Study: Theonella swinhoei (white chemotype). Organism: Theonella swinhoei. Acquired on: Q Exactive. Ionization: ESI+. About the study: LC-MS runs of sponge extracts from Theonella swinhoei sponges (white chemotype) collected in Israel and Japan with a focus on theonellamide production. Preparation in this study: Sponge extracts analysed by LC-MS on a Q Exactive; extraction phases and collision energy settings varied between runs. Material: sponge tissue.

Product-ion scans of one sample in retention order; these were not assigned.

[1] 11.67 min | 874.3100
m/e INTENSITY
409.724 3.4
340.163 7.2
243.110 3.2
226.123 17.4
214.004 6.5
212.008 5.6
210.099 11.5
209.096 100.0
195.075 3.2
194.073 16.6
191.085 17.7
184.112 3.5
182.105 4.9
181.101 64.7
167.081 4.6
166.078 42.1
165.070 26.2
153.069 4.8

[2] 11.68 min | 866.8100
m/e INTENSITY
694.054 4.4
258.996 3.3
226.123 16.6
214.003 4.5
212.008 3.4
210.100 17.0
209.096 100.0
195.077 4.4
194.073 26.3
191.085 9.0
184.112 3.9
182.104 6.9
181.101 64.1
179.085 5.4
167.084 3.1
166.078 53.8
165.070 28.1
120.081 15.2

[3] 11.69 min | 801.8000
m/e INTENSITY
792.231 11.8
763.292 10.1
580.293 11.2
504.141 9.9
251.911 8.4
235.178 7.8
226.122 12.3
210.098 10.4
209.096 100.0
194.072 12.0
181.101 77.0
179.085 6.7
166.077 19.0
165.071 9.3
140.165 5.4
120.081 11.3
114.861 5.6

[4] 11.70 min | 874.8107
m/e INTENSITY
537.754 4.7
476.321 4.5
466.014 4.2
340.161 5.6
288.815 3.7
243.117 3.6
226.123 15.8
210.099 7.1
209.096 100.0
207.111 4.1
194.072 28.8
191.086 7.3
184.112 5.4
182.105 9.3
181.101 80.2
167.082 4.0
166.077 48.0
165.070 29.4

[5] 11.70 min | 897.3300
m/e INTENSITY
707.421 4.8
579.691 5.0
434.404 4.4
253.122 19.4
226.094 15.4
225.111 4.9
225.091 100.0
224.107 25.4
214.004 18.4
212.007 17.4
209.096 7.0
197.096 32.5
181.101 21.6
179.086 7.4
169.101 7.6
166.077 16.8
165.069 6.5
154.078 5.6

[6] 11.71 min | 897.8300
m/e INTENSITY
880.914 5.6
756.624 4.8
750.146 4.7
340.164 4.8
253.122 25.9
226.094 16.6
225.091 100.0
224.107 23.8
214.005 15.8
212.007 20.2
209.096 6.4
207.080 7.4
197.097 31.2
181.101 19.9
179.085 13.0
169.101 16.1
166.078 16.8
141.070 5.7

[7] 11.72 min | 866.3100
m/e INTENSITY
847.529 5.8
311.787 5.1
256.930 4.5
226.122 9.7
212.006 4.6
210.099 18.0
209.096 100.0
194.073 21.6
191.085 9.7
183.981 3.9
182.104 7.5
181.101 73.7
167.081 6.7
166.078 43.9
165.100 3.8
165.070 24.1
131.049 3.4
120.080 10.5

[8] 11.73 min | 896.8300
m/e INTENSITY
254.126 6.0
253.122 23.5
226.094 18.2
225.091 100.0
224.108 22.9
214.005 18.3
212.007 19.6
209.097 5.3
207.113 4.7
200.107 5.4
197.096 37.9
181.101 17.2
179.086 17.5
169.101 19.1
166.077 13.7
165.069 4.7
154.078 6.1
141.070 5.5

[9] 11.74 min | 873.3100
m/e INTENSITY
683.173 6.6
333.185 5.0
286.344 4.9
226.122 12.6
210.100 9.6
209.096 100.0
194.073 12.0
191.085 5.6
181.101 65.9
166.077 40.7
165.070 22.8

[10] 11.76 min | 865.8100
m/e INTENSITY
842.203 8.4
782.107 7.7
760.791 8.1
612.033 7.3
337.925 6.4
226.125 6.2
214.003 6.5
211.024 4.9
210.100 6.9
209.096 100.0
194.073 25.9
191.086 7.9
181.101 73.6
167.082 7.4
166.078 46.6
165.070 28.2
121.962 3.9
120.081 9.7

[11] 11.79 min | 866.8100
m/e INTENSITY
862.588 9.6
779.208 10.9
351.399 7.8
226.122 10.2
210.101 10.8
209.096 100.0
194.073 19.2
191.086 6.7
186.105 6.8
181.101 66.2
166.078 47.3
165.070 19.4
151.056 5.3
120.081 11.7

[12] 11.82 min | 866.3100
m/e INTENSITY
602.498 10.5
226.123 13.4
210.100 11.0
209.096 100.0
194.073 16.8
191.086 7.8
182.105 11.1
181.101 90.2
179.085 7.2
167.082 6.8
166.077 51.6
165.070 43.8
123.922 5.0
120.081 12.0

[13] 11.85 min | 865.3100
m/e INTENSITY
781.078 8.6
365.939 7.5
226.123 8.9
219.093 8.6
214.006 7.1
211.113 7.4
210.100 9.9
209.096 100.0
194.072 10.0
182.104 7.1
181.101 71.0
166.078 38.6
165.070 29.2
120.081 14.6

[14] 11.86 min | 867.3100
m/e INTENSITY
737.886 8.0
540.522 8.0
454.215 7.7
391.375 7.6
338.389 6.7
309.384 6.8
226.121 9.6
214.004 6.9
211.111 9.0
210.099 8.2
209.095 100.0
194.073 14.5
191.085 7.4
182.105 6.6
181.101 63.1
166.077 54.4
165.070 34.2
120.081 31.6

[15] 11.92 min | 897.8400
m/e INTENSITY
889.239 3.5
417.202 2.8
413.106 3.4
270.958 2.7
226.123 18.6
219.091 3.4
214.005 4.7
210.100 17.2
209.096 100.0
194.073 21.8
191.085 12.3
184.112 4.1
182.104 5.4
181.101 63.4
167.082 11.9
166.078 45.5
165.070 25.7
153.070 3.2

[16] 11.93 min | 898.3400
m/e INTENSITY
664.300 3.3
519.670 3.4
340.162 4.8
227.126 2.9
226.123 17.5
219.091 4.8
212.008 3.6
210.099 18.6
209.096 100.0
194.073 16.9
191.086 13.5
184.112 2.9
182.105 5.9
182.090 2.7
181.101 61.3
167.082 4.2
166.078 28.7
165.069 21.5

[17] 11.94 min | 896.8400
m/e INTENSITY
566.345 5.0
384.694 3.7
311.295 3.5
226.122 21.3
212.007 4.3
210.100 19.6
209.096 100.0
194.072 18.4
191.085 6.7
184.112 4.6
182.104 5.0
181.101 69.7
167.082 4.6
166.078 42.2
165.070 25.9
153.069 3.3
134.142 2.5
129.071 2.9

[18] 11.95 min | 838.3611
m/e INTENSITY
752.839 5.6
594.275 9.5
593.274 44.8
592.269 100.0
567.260 21.7
544.336 7.3
544.242 6.4
533.255 24.7
519.238 7.9
474.328 5.9
459.221 7.7
384.771 6.0
184.090 5.8
144.974 5.2
94.883 6.1
83.036 6.3

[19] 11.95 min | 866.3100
m/e INTENSITY
762.852 4.4
441.860 3.9
415.509 3.7
226.123 15.5
219.091 7.2
215.127 7.9
214.004 5.2
210.100 7.8
209.096 100.0
194.073 23.7
191.086 7.9
182.105 7.5
181.101 72.7
179.085 3.5
167.081 6.4
166.078 53.1
165.070 23.3
120.081 8.1

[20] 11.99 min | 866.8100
m/e INTENSITY
259.154 7.6
255.971 6.8
226.122 14.3
215.128 100.0
210.101 9.3
209.096 50.0
194.073 14.3
191.086 9.4
181.101 62.8
166.078 34.8
165.070 11.6
120.080 5.5

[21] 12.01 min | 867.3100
m/e INTENSITY
569.416 9.3
526.466 8.0
492.321 7.4
489.722 7.9
259.154 8.7
215.128 100.0
212.121 5.9
209.096 34.8
202.069 6.1
181.102 36.8
166.077 8.9
147.032 5.1

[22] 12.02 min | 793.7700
m/e INTENSITY
342.108 5.2
306.062 5.7
283.762 3.9
236.065 5.5
226.122 8.7
214.006 5.0
210.100 19.6
209.096 100.0
194.073 10.4
184.112 4.9
182.105 5.9
181.101 45.8
166.078 31.4
165.070 10.2
144.066 3.6
120.081 12.5

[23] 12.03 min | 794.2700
m/e INTENSITY
742.122 6.8
609.822 6.6
360.117 5.7
332.124 13.2
235.088 4.9
226.123 9.5
219.091 6.1
214.004 7.5
210.099 11.9
209.096 100.0
202.254 4.8
194.073 9.7
191.085 6.5
182.105 8.2
181.101 54.7
166.078 35.5
165.069 11.8
120.081 21.8

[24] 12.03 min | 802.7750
m/e INTENSITY
783.025 4.2
747.435 4.3
659.388 3.8
476.928 4.0
226.122 13.9
219.092 4.3
214.005 4.2
212.006 4.6
210.099 14.5
209.096 100.0
194.073 19.4
191.085 4.3
184.111 5.1
182.105 5.1
181.101 50.1
166.078 34.0
165.070 16.4
120.081 27.7

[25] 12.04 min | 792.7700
m/e INTENSITY
461.059 6.5
360.118 8.6
226.122 13.1
219.093 5.9
214.005 6.1
211.083 5.4
210.099 8.5
209.096 100.0
194.073 10.5
181.101 61.1
175.860 4.0
173.106 4.1
173.020 4.2
166.078 35.9
165.069 7.8
157.912 4.9
120.081 25.1

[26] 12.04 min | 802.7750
m/e INTENSITY
714.685 3.8
658.271 4.4
479.192 5.0
468.055 3.7
360.121 3.8
332.124 4.6
226.122 17.6
214.004 4.0
210.099 16.7
209.096 100.0
194.073 12.2
191.085 8.0
184.112 3.9
182.105 7.0
181.101 56.8
166.077 36.4
165.069 14.7
120.081 20.1

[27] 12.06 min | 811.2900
m/e INTENSITY
805.195 3.0
667.582 2.8
629.255 4.5
360.119 2.8
342.107 4.2
234.088 2.7
226.122 17.7
212.007 2.9
210.099 18.6
209.096 100.0
194.072 10.7
191.085 4.8
184.073 2.9
182.105 9.9
181.101 51.6
166.078 27.8
165.070 15.0
120.081 19.3

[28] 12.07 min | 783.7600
m/e INTENSITY
731.574 9.6
505.588 8.9
398.345 9.0
266.285 6.7
227.782 8.3
226.122 7.7
212.006 8.1
209.096 100.0
194.073 16.6
184.112 7.0
182.103 7.5
181.101 63.0
178.962 6.1
166.078 29.3
120.081 19.0
112.971 4.4

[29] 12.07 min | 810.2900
m/e INTENSITY
629.255 3.5
527.215 2.8
489.569 3.1
464.182 3.6
280.093 3.2
234.087 3.0
226.122 18.9
212.007 5.0
210.099 14.1
209.096 100.0
194.072 15.0
191.085 5.8
184.112 3.1
182.104 4.1
181.101 56.1
166.078 33.4
165.069 13.0
120.081 27.5

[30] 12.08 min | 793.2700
m/e INTENSITY
741.685 3.7
568.529 3.7
360.118 4.3
332.124 4.8
226.123 14.8
219.091 3.7
212.007 5.7
210.100 7.5
209.096 100.0
198.128 4.0
194.073 12.3
191.085 6.5
184.112 4.6
182.105 6.8
181.101 52.3
166.077 26.5
165.069 6.0
120.081 24.0

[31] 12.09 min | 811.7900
m/e INTENSITY
629.262 4.1
360.118 6.1
226.123 21.3
219.091 4.4
214.005 4.5
210.100 23.3
209.096 100.0
202.081 3.1
194.073 16.3
191.085 4.5
184.112 5.2
182.105 7.5
181.101 57.6
167.080 3.6
166.078 30.2
165.069 18.9
121.085 3.6
120.081 23.6

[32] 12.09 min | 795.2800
m/e INTENSITY
366.943 5.0
332.125 8.9
270.809 4.0
226.123 9.7
214.005 5.0
212.007 5.6
210.099 19.6
209.096 100.0
194.073 21.0
191.086 6.9
184.112 4.9
182.105 4.3
181.101 79.3
179.086 4.5
166.078 34.9
165.070 24.2
153.071 4.1
120.081 32.4

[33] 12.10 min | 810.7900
m/e INTENSITY
629.262 4.8
591.501 3.1
576.480 3.6
226.123 17.5
219.091 3.0
214.004 4.8
212.008 5.6
211.083 3.2
210.100 16.0
209.096 100.0
194.073 15.7
191.085 3.8
184.112 4.8
181.101 63.7
167.082 3.3
166.078 29.6
165.070 14.6
120.081 20.8

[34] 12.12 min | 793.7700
m/e INTENSITY
683.879 4.3
529.889 4.8
479.199 4.7
442.407 4.2
332.122 4.5
226.122 18.9
219.092 4.0
214.005 4.4
210.099 9.1
209.096 100.0
194.072 17.1
191.085 5.0
184.112 6.0
182.105 8.3
181.101 60.3
166.078 36.9
165.069 8.2
120.081 21.7

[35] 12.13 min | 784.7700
m/e INTENSITY
635.693 10.8
533.469 10.8
362.721 9.7
226.122 11.4
210.100 16.9
209.096 100.0
194.073 16.2
185.077 7.7
181.101 64.4
166.078 19.5
165.069 12.5
120.081 17.9
118.043 5.1
117.096 6.0

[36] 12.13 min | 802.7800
m/e INTENSITY
707.190 3.3
360.119 5.0
332.124 5.1
245.088 3.2
226.122 24.1
219.092 3.5
212.007 3.4
210.099 13.6
209.096 100.0
194.073 11.5
191.086 3.0
184.112 5.2
182.104 3.9
181.101 56.1
167.081 2.9
166.078 35.0
165.069 15.0
120.081 27.2

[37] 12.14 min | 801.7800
m/e INTENSITY
526.367 3.4
486.653 3.7
446.166 3.6
360.117 7.3
226.123 19.0
219.091 3.8
214.005 4.4
212.006 3.7
210.099 15.4
209.096 100.0
194.073 19.2
191.084 5.0
184.112 3.6
182.104 4.6
181.101 62.2
166.077 32.8
165.070 14.7
120.081 21.9

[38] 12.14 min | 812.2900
m/e INTENSITY
697.218 5.8
629.268 5.8
620.602 5.6
460.431 5.7
226.123 18.1
210.099 8.0
209.096 100.0
194.073 6.1
191.086 9.9
184.111 4.2
182.105 4.9
181.101 50.6
166.078 30.3
165.070 9.0
144.067 2.9
120.081 26.7

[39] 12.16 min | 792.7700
m/e INTENSITY
742.903 7.9
607.074 6.9
500.812 7.3
299.284 6.8
226.123 8.8
210.100 10.4
209.096 100.0
181.101 40.8
166.078 37.6
165.070 9.2
158.938 5.0
129.069 4.7
120.081 17.0
118.066 3.6

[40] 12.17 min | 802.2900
m/e INTENSITY
675.367 5.1
342.108 5.1
332.787 4.4
227.125 3.6
226.122 9.2
210.099 9.9
209.096 100.0
202.080 4.5
194.072 17.4
191.085 3.9
184.111 5.8
182.104 6.3
181.101 49.9
178.078 4.0
166.077 25.3
165.070 8.4
144.066 4.4
120.081 28.3

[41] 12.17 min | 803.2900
m/e INTENSITY
226.122 14.2
210.099 11.3
209.096 100.0
194.073 7.3
191.086 8.5
184.152 4.6
182.105 6.3
181.101 69.5
166.078 34.2
165.070 13.1
120.081 29.2

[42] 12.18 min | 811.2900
m/e INTENSITY
380.279 8.8
255.246 6.4
226.123 13.7
219.091 7.8
210.099 14.1
209.096 100.0
194.073 12.6
181.101 73.8
166.077 36.8
165.070 9.9
141.056 4.7
120.081 16.6

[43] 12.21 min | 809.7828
m/e INTENSITY
549.345 8.1
415.181 8.6
368.215 12.0
210.100 10.4
209.096 100.0
194.073 13.0
184.113 6.7
182.105 7.0
181.101 57.9
166.078 41.6
165.070 8.0
146.070 4.8
120.081 26.9

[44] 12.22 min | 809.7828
m/e INTENSITY
368.217 11.9
350.783 7.0
297.180 7.3
294.110 6.8
269.185 6.6
210.100 10.1
209.096 100.0
194.073 11.2
182.105 6.1
181.101 49.3
166.077 40.9
165.070 10.4
120.081 28.4

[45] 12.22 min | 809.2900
m/e INTENSITY
535.518 7.5
503.308 6.2
449.766 7.7
443.174 6.4
368.216 25.5
297.182 10.1
269.185 9.4
226.123 7.2
210.099 15.2
209.096 100.0
205.261 4.7
199.131 5.8
181.101 50.0
166.077 33.1
165.069 10.1
148.140 4.3
120.081 23.7

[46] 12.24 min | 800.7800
m/e INTENSITY
675.508 9.1
428.656 8.3
307.222 7.5
210.099 7.5
209.096 100.0
194.073 7.4
191.086 9.2
184.073 6.4
182.104 6.0
181.101 55.5
179.084 6.2
166.077 37.6
165.070 11.2
120.081 9.1

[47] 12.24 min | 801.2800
m/e INTENSITY
550.298 9.1
519.215 9.5
292.821 6.6
288.818 7.1
210.100 10.2
209.096 100.0
194.073 16.7
182.102 5.4
181.101 50.0
166.077 45.3
166.040 5.4
165.070 12.9
124.878 4.6
120.081 18.1

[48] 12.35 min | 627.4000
m/e INTENSITY
583.410 11.7
582.408 14.3
538.254 8.8
523.334 13.3
465.225 9.5
256.022 6.3
186.102 9.8
185.098 100.0
184.089 15.2
184.073 9.7
170.131 6.5
127.033 55.7
89.060 8.5

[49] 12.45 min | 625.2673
m/e INTENSITY
583.408 9.3
582.406 28.3
547.235 5.5
538.255 22.3
524.340 6.6
523.337 10.9
504.241 6.7
466.234 10.0
465.230 7.8
451.215 6.0
318.847 5.3
299.259 7.6
186.102 6.3
185.098 100.0
184.091 29.6
184.075 5.7
127.033 51.6
60.082 9.3

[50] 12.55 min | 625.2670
m/e INTENSITY
583.403 14.4
582.407 50.7
565.245 5.3
538.256 27.0
524.338 6.0
523.338 18.0
521.249 6.4
494.263 7.0
493.262 7.1
466.231 8.5
465.229 9.3
299.258 5.9
186.103 6.2
185.098 100.0
184.090 31.1
127.033 51.3
92.113 8.3
60.081 6.0

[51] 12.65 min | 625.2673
m/e INTENSITY
584.412 5.5
583.412 17.3
582.408 36.5
539.259 7.2
538.257 19.5
523.336 23.6
503.241 5.2
494.262 12.5
493.260 14.8
465.225 14.3
451.215 5.3
186.102 5.6
185.098 100.0
184.090 35.4
184.075 7.4
127.033 55.8
89.060 4.9
60.082 7.1

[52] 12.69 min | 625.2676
m/e INTENSITY
583.415 17.7
582.406 38.5
565.246 12.1
539.260 6.4
538.259 20.9
523.336 24.7
521.255 15.0
503.245 12.6
493.263 15.9
466.236 6.0
465.229 17.3
451.215 6.8
186.104 4.8
185.098 100.0
184.091 24.6
184.075 5.0
127.033 42.2
60.082 6.1

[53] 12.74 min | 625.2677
m/e INTENSITY
583.407 21.6
582.408 33.0
539.258 5.0
538.255 19.0
523.334 13.9
523.234 10.6
521.253 10.1
493.258 11.0
466.233 5.1
465.226 4.4
451.213 5.2
187.094 4.1
186.103 10.2
185.098 100.0
184.090 29.9
184.075 5.6
127.033 46.2
60.082 9.4

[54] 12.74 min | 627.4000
m/e INTENSITY
583.403 10.5
582.407 37.3
539.261 6.9
538.258 14.5
524.340 4.9
523.334 17.1
523.235 12.6
503.249 6.3
493.261 12.4
466.235 6.1
465.228 7.4
452.217 5.4
451.209 5.3
186.103 13.0
185.098 100.0
184.090 25.7
127.033 52.5
60.082 5.7

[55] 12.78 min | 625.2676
m/e INTENSITY
583.411 17.1
582.406 42.6
565.244 9.4
538.256 22.7
537.249 5.8
523.335 19.2
523.233 10.4
521.254 11.9
503.246 9.5
494.260 5.4
493.258 13.3
466.233 13.9
299.257 10.8
185.098 100.0
184.090 29.4
184.074 8.7
127.033 36.0
60.081 11.3

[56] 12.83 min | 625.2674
m/e INTENSITY
583.410 9.1
582.408 40.2
539.260 11.5
538.256 13.5
523.337 18.8
523.235 9.7
521.255 5.2
503.243 7.7
494.262 11.0
493.260 15.0
465.228 12.4
451.214 8.9
186.103 8.6
185.098 100.0
184.090 28.3
184.075 5.9
127.033 50.0
60.082 9.2

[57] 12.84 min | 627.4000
m/e INTENSITY
584.414 10.7
583.410 12.7
582.407 27.3
565.245 4.7
539.261 5.6
538.255 13.3
523.337 11.9
507.342 4.7
493.260 9.2
465.226 8.2
451.215 5.3
186.102 4.9
185.098 100.0
184.090 26.8
143.027 5.7
127.033 53.6
92.113 5.9
60.082 12.2

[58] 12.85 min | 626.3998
m/e INTENSITY
583.411 14.7
582.408 34.0
565.248 5.5
538.259 15.5
524.337 8.5
523.336 18.8
503.245 10.4
493.258 11.8
466.234 12.3
465.229 9.1
451.212 8.7
186.102 5.0
185.098 100.0
184.090 32.6
184.075 5.0
127.033 48.9
92.106 7.8
60.081 9.7

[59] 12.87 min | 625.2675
m/e INTENSITY
583.412 12.7
582.404 33.5
539.263 7.2
538.257 22.0
523.331 15.1
523.237 7.9
521.253 8.3
494.264 9.0
493.263 14.5
466.234 7.5
465.227 10.5
451.212 10.2
186.102 9.8
185.098 100.0
184.090 22.7
184.075 6.1
127.033 37.5
60.082 10.7

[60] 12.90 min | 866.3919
m/e INTENSITY
621.303 54.7
620.299 100.0
619.291 6.6
595.288 15.4
588.272 20.7
577.281 6.9
562.290 18.6
561.285 21.8
535.268 9.1
520.247 5.6
519.235 32.5
470.279 4.3
460.224 5.7
459.218 24.6
257.958 4.6
227.767 4.5
184.091 10.1
92.113 15.0
